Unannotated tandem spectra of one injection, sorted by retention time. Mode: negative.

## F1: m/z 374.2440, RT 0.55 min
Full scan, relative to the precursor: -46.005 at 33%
1. 59.016 14
2. 79.958 40
3. 80.964 23
4. 81.951 14
5. 93.033 404
6. 94.036 19
7. 95.040 14
8. 156.996 833
9. 158.001 23
10. 158.994 114
11. 159.995 31
12. 277.020 198
13. 278.021 14
14. 280.026 14
15. 316.192 19
16. 353.044 75
17. 356.039 23
18. 371.055 999
19. 372.066 23

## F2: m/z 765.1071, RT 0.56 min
1. 255.234 26
2. 281.250 57
3. 355.059 12
4. 371.058 355
5. 372.057 13
6. 747.510 999
7. 748.524 100
8. 765.107 176

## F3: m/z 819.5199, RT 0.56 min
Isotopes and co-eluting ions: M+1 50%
1. 281.248 52
2. 283.245 6
3. 327.235 40
4. 463.222 6
5. 773.526 186
6. 774.530 13
7. 819.511 999

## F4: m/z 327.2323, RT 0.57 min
1. 41.994 27
2. 59.014 55
3. 61.991 27
4. 78.963 55
5. 79.948 27
6. 79.957 27
7. 89.026 82
8. 96.959 55
9. 96.967 27
10. 106.044 27
11. 113.055 27
12. 135.116 27
13. 139.947 27
14. 255.230 82
15. 267.231 27
16. 279.227 27
17. 281.135 27
18. 281.245 999
19. 281.292 27
20. 283.238 55
21. 295.236 27

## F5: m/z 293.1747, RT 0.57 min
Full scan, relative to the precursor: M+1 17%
1. 68.996 25
2. 71.017 42
3. 112.985 15
4. 136.086 12
5. 148.052 12
6. 164.085 12
7. 177.089 19
8. 192.117 106
9. 193.162 19
10. 205.122 24
11. 218.091 19
12. 220.144 585
13. 221.154 999
14. 236.103 343
15. 249.182 12

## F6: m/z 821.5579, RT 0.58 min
1. 61.988 999
2. 255.236 29
3. 281.245 75
4. 716.494 12
5. 716.532 12
6. 744.551 876
7. 745.560 43
8. 747.564 50
9. 790.540 23
10. 790.568 10
11. 818.586 86
12. 819.515 45
13. 821.560 558

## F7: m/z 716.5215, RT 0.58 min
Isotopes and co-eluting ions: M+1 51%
1. 227.201 23
2. 253.220 295
3. 254.219 17
4. 255.237 180
5. 256.237 12
6. 281.251 200
7. 282.248 15
8. 283.257 6
9. 452.284 12
10. 478.308 6
11. 480.317 18
12. 716.529 999

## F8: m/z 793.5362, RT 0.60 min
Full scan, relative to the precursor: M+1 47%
1. 61.989 999
2. 253.216 22
3. 255.232 16
4. 281.243 144
5. 303.235 16
6. 304.242 16
7. 330.240 13
8. 506.305 13
9. 716.518 71
10. 717.526 24
11. 718.535 13
12. 719.526 87
13. 743.537 26
14. 744.556 24
15. 766.552 53
16. 770.560 362
17. 771.563 34
18. 793.539 483

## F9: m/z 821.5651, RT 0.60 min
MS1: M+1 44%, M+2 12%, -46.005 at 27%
1. 61.987 999
2. 281.246 35
3. 673.479 12
4. 742.533 355
5. 743.529 28
6. 744.552 72
7. 747.554 43
8. 771.571 12
9. 793.535 15
10. 816.547 41
11. 821.561 477

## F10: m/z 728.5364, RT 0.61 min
1. 59.013 9
2. 61.989 17
3. 140.014 9
4. 239.210 17
5. 241.216 9
6. 253.218 116
7. 255.230 34
8. 265.212 9
9. 267.232 234
10. 268.250 17
11. 269.227 9
12. 279.230 83
13. 281.246 624
14. 282.253 60
15. 283.250 17
16. 301.215 17
17. 307.264 17
18. 309.270 26
19. 446.276 17
20. 462.289 17
21. 464.279 43
22. 464.319 26
23. 478.293 17
24. 492.346 17
25. 720.442 26
26. 720.488 60
27. 726.535 391
28. 728.532 999

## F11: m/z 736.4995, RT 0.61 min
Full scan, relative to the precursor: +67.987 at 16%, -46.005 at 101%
1. 61.989 35
2. 203.186 35
3. 227.199 70
4. 253.216 169
5. 255.228 110
6. 257.232 35
7. 267.230 87
8. 279.232 52
9. 281.248 346
10. 282.255 52
11. 301.215 280
12. 303.235 609
13. 304.235 35
14. 432.261 35
15. 434.253 35
16. 450.257 52
17. 450.295 70
18. 452.275 70
19. 464.267 35
20. 500.281 70
21. 662.414 51
22. 662.482 434
23. 726.512 69
24. 726.539 182
25. 728.540 739
26. 729.507 52
27. 729.534 110
28. 736.500 999

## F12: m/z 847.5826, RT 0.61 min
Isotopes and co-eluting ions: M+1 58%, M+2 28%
1. 45.995 15
2. 61.989 999
3. 129.054 30
4. 253.223 15
5. 281.251 82
6. 327.216 15
7. 506.318 15
8. 699.480 15
9. 730.487 15
10. 730.555 41
11. 746.501 22
12. 746.528 15
13. 762.488 15
14. 769.558 22
15. 770.560 859
16. 771.516 29
17. 771.555 63
18. 772.574 22
19. 773.570 160
20. 774.536 22
21. 776.528 22
22. 776.598 15
23. 804.569 22
24. 844.503 37
25. 844.605 107
26. 845.512 22
27. 845.552 30
28. 847.572 782

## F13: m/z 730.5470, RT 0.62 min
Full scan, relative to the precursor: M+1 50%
1. 241.216 58
2. 250.053 29
3. 251.203 29
4. 253.214 115
5. 255.235 215
6. 256.237 14
7. 267.227 360
8. 268.232 29
9. 269.241 29
10. 279.221 14
11. 279.237 14
12. 281.246 396
13. 282.241 29
14. 282.258 43
15. 283.255 43
16. 287.137 29
17. 295.248 14
18. 365.101 14
19. 365.128 14
20. 466.283 29
21. 466.322 43
22. 509.285 29
23. 686.457 202
24. 686.490 136
25. 687.466 29
26. 687.532 80
27. 728.237 29
28. 730.548 999

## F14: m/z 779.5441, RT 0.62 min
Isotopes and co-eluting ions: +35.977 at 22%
1. 61.989 999
2. 129.052 69
3. 253.209 23
4. 267.227 46
5. 279.218 23
6. 281.248 92
7. 282.243 23
8. 295.253 23
9. 295.272 23
10. 303.230 46
11. 304.232 46
12. 327.231 46
13. 329.245 46
14. 330.250 23
15. 437.286 46
16. 686.460 46
17. 705.514 92
18. 705.555 69
19. 716.510 69
20. 729.542 46
21. 729.568 46
22. 730.513 91
23. 730.555 158
24. 731.547 46
25. 731.581 69
26. 756.482 45
27. 756.547 249
28. 757.553 46

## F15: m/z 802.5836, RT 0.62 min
1. 59.014 26
2. 61.992 103
3. 82.955 51
4. 84.949 26
5. 255.230 51
6. 281.243 103
7. 327.231 77
8. 329.247 51
9. 357.277 51
10. 464.304 51
11. 492.346 51
12. 657.479 51
13. 705.495 51
14. 705.525 51
15. 705.570 51
16. 717.526 51
17. 728.479 50
18. 728.566 999
19. 729.538 77
20. 729.564 51
21. 729.587 77
22. 730.517 51
23. 730.551 51
24. 756.555 77
25. 756.590 51
26. 757.560 51
27. 779.557 177
28. 780.570 77

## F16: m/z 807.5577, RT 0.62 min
1. 61.990 999
2. 63.992 18
3. 129.052 18
4. 253.223 35
5. 255.219 18
6. 255.235 35
7. 267.216 18
8. 281.243 35
9. 281.255 18
10. 303.230 35
11. 327.228 35
12. 722.526 35
13. 728.555 421
14. 729.553 53
15. 730.551 70
16. 733.540 70
17. 733.581 70
18. 744.541 35
19. 756.551 35
20. 779.526 53
21. 779.565 35
22. 802.434 35
23. 802.466 35
24. 802.478 70
25. 802.550 355
26. 802.605 35
27. 803.541 35
28. 803.573 53

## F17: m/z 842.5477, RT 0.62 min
1. 61.990 84
2. 82.954 999
3. 84.951 34
4. 110.956 34
5. 110.975 84
6. 112.987 67
7. 129.057 17
8. 279.237 34
9. 281.246 50
10. 304.242 17
11. 405.652 17
12. 480.298 17
13. 673.479 17
14. 699.503 17
15. 728.525 67
16. 730.525 34
17. 733.536 50
18. 767.525 34
19. 768.545 663
20. 769.554 50
21. 783.541 34
22. 790.534 34
23. 792.542 34
24. 802.494 34
25. 802.566 67
26. 807.489 83
27. 807.585 139
28. 807.609 50

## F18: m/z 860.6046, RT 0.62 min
1. 61.987 17
2. 82.955 86
3. 84.953 35
4. 110.971 17
5. 110.982 17
6. 116.926 17
7. 129.056 999
8. 253.209 17
9. 255.237 17
10. 269.250 17
11. 279.218 17
12. 281.253 35
13. 305.253 17
14. 645.436 17
15. 687.521 17
16. 688.509 35
17. 716.514 92
18. 730.517 35
19. 768.537 390
20. 769.550 69
21. 786.560 35
22. 786.584 35
23. 807.517 35
24. 842.422 35
25. 842.446 110
26. 842.511 176
27. 842.568 51
28. 842.585 69

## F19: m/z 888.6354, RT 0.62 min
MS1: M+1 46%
1. 82.951 11
2. 128.944 11
3. 129.056 999
4. 130.062 34
5. 157.116 11
6. 211.055 11
7. 255.235 11
8. 281.258 23
9. 327.231 11
10. 716.510 69
11. 728.532 11
12. 743.552 11
13. 744.522 34
14. 744.549 56
15. 745.530 23
16. 768.541 34
17. 768.560 34
18. 842.446 23
19. 842.515 23
20. 842.532 23
21. 842.568 23
22. 843.531 23
23. 860.470 23
24. 860.519 34
25. 860.590 352
26. 861.546 34
27. 861.587 34
28. 888.634 390

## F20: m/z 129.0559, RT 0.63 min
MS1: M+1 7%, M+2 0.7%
1. 69.034 999

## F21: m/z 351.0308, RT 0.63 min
1. 59.015 21
2. 79.957 43
3. 96.959 21
4. 157.063 21
5. 223.175 21
6. 255.167 43
7. 255.230 21
8. 258.073 21
9. 269.061 43
10. 270.057 21
11. 286.064 64
12. 286.161 21
13. 287.072 107
14. 351.028 999

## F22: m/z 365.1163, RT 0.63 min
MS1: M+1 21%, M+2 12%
1. 42.001 25
2. 59.014 37
3. 61.991 25
4. 80.049 37
5. 82.014 25
6. 82.030 37
7. 87.029 25
8. 91.055 37
9. 109.075 96
10. 111.016 25
11. 114.039 381
12. 117.032 176
13. 132.014 62
14. 137.070 312
15. 149.040 76
16. 149.064 274
17. 154.077 76
18. 156.073 49
19. 158.028 37
20. 167.076 37
21. 169.096 999
22. 174.051 263
23. 211.122 37
24. 215.076 37
25. 255.113 405
26. 283.266 49
27. 287.139 37
28. 351.025 176

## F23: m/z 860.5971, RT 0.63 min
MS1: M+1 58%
1. 61.987 41
2. 116.931 10
3. 129.057 371
4. 253.215 20
5. 255.216 10
6. 255.239 20
7. 281.250 10
8. 327.230 41
9. 328.238 20
10. 328.253 20
11. 685.517 30
12. 687.527 999
13. 688.438 20
14. 688.485 30
15. 688.544 139
16. 702.489 20
17. 716.509 51
18. 716.569 20
19. 758.526 20
20. 758.561 30
21. 761.486 40
22. 761.513 58
23. 761.559 40
24. 761.590 30
25. 762.455 40
26. 762.514 147
27. 762.587 20
28. 860.592 254

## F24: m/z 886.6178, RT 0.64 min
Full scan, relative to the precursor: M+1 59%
1. 61.990 37
2. 126.909 37
3. 129.054 999
4. 130.055 37
5. 281.238 74
6. 327.235 37
7. 498.095 37
8. 674.470 37
9. 686.378 37
10. 687.557 497
11. 688.541 148
12. 716.502 74
13. 716.532 111
14. 742.524 185
15. 742.559 111
16. 761.482 74
17. 761.536 74
18. 762.475 74
19. 762.514 111
20. 783.649 74
21. 786.610 74
22. 860.452 74
23. 860.522 73
24. 860.539 110
25. 860.588 500
26. 861.495 74
27. 861.631 74
28. 886.611 419

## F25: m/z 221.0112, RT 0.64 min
1. 59.011 48
2. 69.034 24
3. 76.970 71
4. 76.976 24
5. 79.957 119
6. 94.984 71
7. 130.980 395
8. 148.988 999
9. 164.085 24
10. 221.014 71

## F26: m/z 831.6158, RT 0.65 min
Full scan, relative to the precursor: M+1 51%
1. 61.988 37
2. 129.054 217
3. 282.248 15
4. 327.228 27
5. 685.370 15
6. 685.524 37
7. 687.538 999
8. 688.526 63
9. 702.511 15
10. 745.479 15
11. 746.508 15
12. 750.521 15
13. 757.555 31
14. 761.528 24
15. 761.559 24
16. 762.514 62
17. 831.611 311

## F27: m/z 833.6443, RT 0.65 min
1. 61.988 441
2. 129.057 523
3. 130.057 107
4. 281.238 27
5. 417.240 27
6. 418.234 27
7. 661.527 53
8. 685.502 53
9. 687.542 999
10. 688.526 134
11. 689.540 169
12. 746.492 134
13. 747.506 80
14. 748.536 53
15. 756.538 80
16. 757.536 107
17. 757.578 134
18. 758.565 80
19. 759.564 133
20. 761.540 53
21. 761.563 53
22. 762.510 53
23. 762.533 80
24. 830.999 53
25. 831.477 222
26. 831.497 178
27. 831.542 78
28. 831.619 875

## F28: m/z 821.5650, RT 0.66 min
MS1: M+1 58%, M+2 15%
1. 61.988 999
2. 255.223 13
3. 281.241 49
4. 673.471 17
5. 716.513 24
6. 716.536 17
7. 744.551 483
8. 745.560 40
9. 747.557 21
10. 759.498 13
11. 771.577 21
12. 790.544 21
13. 818.578 42
14. 819.531 13
15. 819.576 17
16. 821.556 507

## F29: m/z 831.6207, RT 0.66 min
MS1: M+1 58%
1. 61.988 290
2. 129.052 639
3. 130.060 41
4. 281.253 41
5. 673.482 61
6. 673.496 61
7. 685.385 41
8. 687.535 460
9. 716.517 41
10. 744.540 406
11. 744.571 320
12. 745.541 41
13. 746.504 61
14. 747.549 81
15. 747.583 41
16. 757.501 41
17. 757.525 61
18. 757.556 101
19. 757.629 41
20. 758.542 41
21. 771.562 41
22. 771.589 41
23. 790.544 41
24. 818.566 61
25. 818.594 41
26. 821.451 41
27. 821.556 999
28. 822.555 101

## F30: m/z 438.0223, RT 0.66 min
1. 61.987 49
2. 79.958 24
3. 106.031 24
4. 171.004 24
5. 353.042 999
6. 354.043 49
7. 354.059 24
8. 374.996 24
9. 375.037 153
10. 376.031 24

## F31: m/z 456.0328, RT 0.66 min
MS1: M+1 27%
1. 93.036 57
2. 156.993 57
3. 157.005 38
4. 273.086 19
5. 277.017 38
6. 353.047 155
7. 355.038 19
8. 371.056 999
9. 372.060 109
10. 375.021 38

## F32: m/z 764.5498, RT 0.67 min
1. 61.988 646
2. 227.199 8
3. 253.218 8
4. 281.245 35
5. 301.222 20
6. 303.233 114
7. 327.225 12
8. 328.235 20
9. 329.239 32
10. 371.053 12
11. 436.270 8
12. 452.280 8
13. 478.267 8
14. 478.289 20
15. 616.456 12
16. 616.481 8
17. 674.518 27
18. 685.355 8
19. 687.535 328
20. 688.545 24
21. 690.504 74
22. 690.559 32
23. 691.498 12
24. 714.506 20
25. 716.498 61
26. 748.506 129
27. 749.494 12
28. 764.549 999

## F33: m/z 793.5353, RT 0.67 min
1. 45.993 20
2. 61.987 999
3. 253.213 20
4. 255.232 20
5. 281.243 20
6. 303.230 20
7. 327.231 40
8. 328.228 20
9. 329.237 20
10. 330.250 30
11. 464.312 20
12. 687.524 40
13. 687.575 20
14. 700.524 40
15. 716.517 75
16. 719.518 40
17. 741.529 20
18. 742.548 20
19. 743.540 40
20. 744.548 66
21. 744.582 30
22. 764.475 20
23. 764.545 125
24. 765.524 20
25. 765.567 20
26. 774.468 20
27. 774.531 170
28. 793.538 302

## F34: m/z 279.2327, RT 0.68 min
1. 96.961 999
2. 172.012 500
3. 178.102 500
4. 207.044 500
5. 253.216 999

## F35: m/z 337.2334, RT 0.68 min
1. 59.014 149
2. 61.984 50
3. 80.961 50
4. 96.958 99
5. 241.216 50
6. 255.230 999
7. 279.230 99
8. 297.900 50

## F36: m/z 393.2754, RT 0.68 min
1. 59.016 277
2. 61.990 139
3. 87.009 139
4. 96.962 277
5. 157.121 139
6. 255.230 692
7. 271.079 277
8. 313.271 139
9. 337.180 277
10. 337.201 554
11. 337.294 277
12. 337.314 554
13. 374.983 139
14. 375.026 999
15. 376.028 277

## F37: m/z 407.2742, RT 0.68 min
1. 59.016 125
2. 112.987 125
3. 129.055 999
4. 130.055 125
5. 167.009 125
6. 255.230 249
7. 375.032 373
8. 375.048 125
9. 393.357 125
10. 407.278 373

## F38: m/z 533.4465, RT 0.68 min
1. 61.987 89
2. 129.055 268
3. 255.237 999
4. 281.239 89
5. 281.255 179
6. 309.282 89
7. 407.247 89
8. 453.279 89
9. 533.442 805

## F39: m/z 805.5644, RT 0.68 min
1. 61.991 771
2. 255.228 309
3. 256.237 154
4. 533.452 617
5. 728.532 154
6. 730.558 154
7. 731.512 309
8. 731.542 999
9. 731.588 309
10. 731.607 154
11. 742.533 463
12. 745.538 154
13. 802.995 154
14. 805.569 848

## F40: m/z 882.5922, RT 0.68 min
1. 110.975 83
2. 146.975 83
3. 180.037 999
4. 687.550 83
5. 731.531 83
6. 771.539 83
7. 771.562 83
8. 774.574 83
9. 805.529 83
10. 848.455 83
11. 848.484 166
12. 848.513 166
13. 848.582 507
14. 849.483 166
15. 882.591 892

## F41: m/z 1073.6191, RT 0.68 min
1. 180.035 181
2. 313.186 45
3. 371.053 860
4. 372.052 45
5. 731.508 45
6. 774.551 45
7. 798.581 45
8. 848.435 90
9. 848.459 45
10. 848.513 45
11. 848.545 45
12. 848.590 181
13. 848.627 90
14. 882.524 45
15. 882.595 181
16. 883.506 45
17. 1070.212 45
18. 1073.630 999

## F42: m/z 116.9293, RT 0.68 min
1. 83.928 18
2. 99.930 999
3. 102.087 18
4. 116.928 54

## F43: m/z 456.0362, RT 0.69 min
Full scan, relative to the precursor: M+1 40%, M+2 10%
1. 93.033 20
2. 156.996 33
3. 277.011 26
4. 283.103 13
5. 283.266 552
6. 353.058 13
7. 355.044 20
8. 369.895 13
9. 371.056 999
10. 372.058 32
11. 375.026 13
12. 456.038 13

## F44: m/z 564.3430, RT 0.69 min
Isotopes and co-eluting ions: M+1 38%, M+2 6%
1. 42.002 13
2. 255.221 13
3. 255.241 26
4. 283.269 7
5. 303.174 13
6. 371.034 13
7. 371.056 20
8. 533.465 52
9. 534.452 7
10. 562.567 13
11. 564.341 999

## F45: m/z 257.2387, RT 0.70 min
1. 61.986 200
2. 68.988 200
3. 79.957 400
4. 80.964 200
5. 96.959 200
6. 112.984 200
7. 131.044 200
8. 172.016 200
9. 177.074 599
10. 177.086 200
11. 181.157 200
12. 227.194 400
13. 227.205 400
14. 257.240 999

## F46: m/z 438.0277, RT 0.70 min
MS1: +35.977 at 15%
1. 61.990 36
2. 79.958 36
3. 93.036 235
4. 156.996 692
5. 277.010 64
6. 353.045 350
7. 354.041 18
8. 371.053 999
9. 372.060 27
10. 375.031 59

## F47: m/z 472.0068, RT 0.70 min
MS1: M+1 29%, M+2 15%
1. 61.987 16
2. 93.032 16
3. 156.996 32
4. 277.017 32
5. 353.042 64
6. 371.053 999
7. 372.055 102
8. 375.029 16

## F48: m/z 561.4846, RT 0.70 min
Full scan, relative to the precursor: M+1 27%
1. 61.987 180
2. 129.052 180
3. 157.128 180
4. 255.236 541
5. 277.017 180
6. 283.257 720
7. 353.052 360
8. 354.049 360
9. 371.061 999
10. 372.041 180
11. 472.343 360

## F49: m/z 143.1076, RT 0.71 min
1. 83.934 999

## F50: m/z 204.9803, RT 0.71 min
1. 41.006 355
2. 41.999 58
3. 53.036 58
4. 61.988 174
5. 69.033 116
6. 79.018 58
7. 79.956 290
8. 79.967 58
9. 80.963 116
10. 81.034 58
11. 95.015 116
12. 97.031 337
13. 99.005 58
14. 125.025 999
15. 162.889 58

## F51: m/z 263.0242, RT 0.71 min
1. 41.998 20
2. 79.960 80
3. 80.963 40
4. 96.962 20
5. 121.030 150
6. 122.031 20
7. 131.036 20
8. 146.053 20
9. 150.031 999
10. 165.057 306
11. 171.007 20
12. 176.072 151
13. 183.059 20
14. 203.008 20
15. 256.234 145

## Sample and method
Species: Homo sapiens
Instrument: ABI Sciex 6600 TripleTOF
Study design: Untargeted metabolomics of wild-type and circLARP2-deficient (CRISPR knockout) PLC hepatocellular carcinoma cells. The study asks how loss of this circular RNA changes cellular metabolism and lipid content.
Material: Cultured cells
Strain: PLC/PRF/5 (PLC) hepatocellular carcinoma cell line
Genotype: circLARP2 knockout
Sample: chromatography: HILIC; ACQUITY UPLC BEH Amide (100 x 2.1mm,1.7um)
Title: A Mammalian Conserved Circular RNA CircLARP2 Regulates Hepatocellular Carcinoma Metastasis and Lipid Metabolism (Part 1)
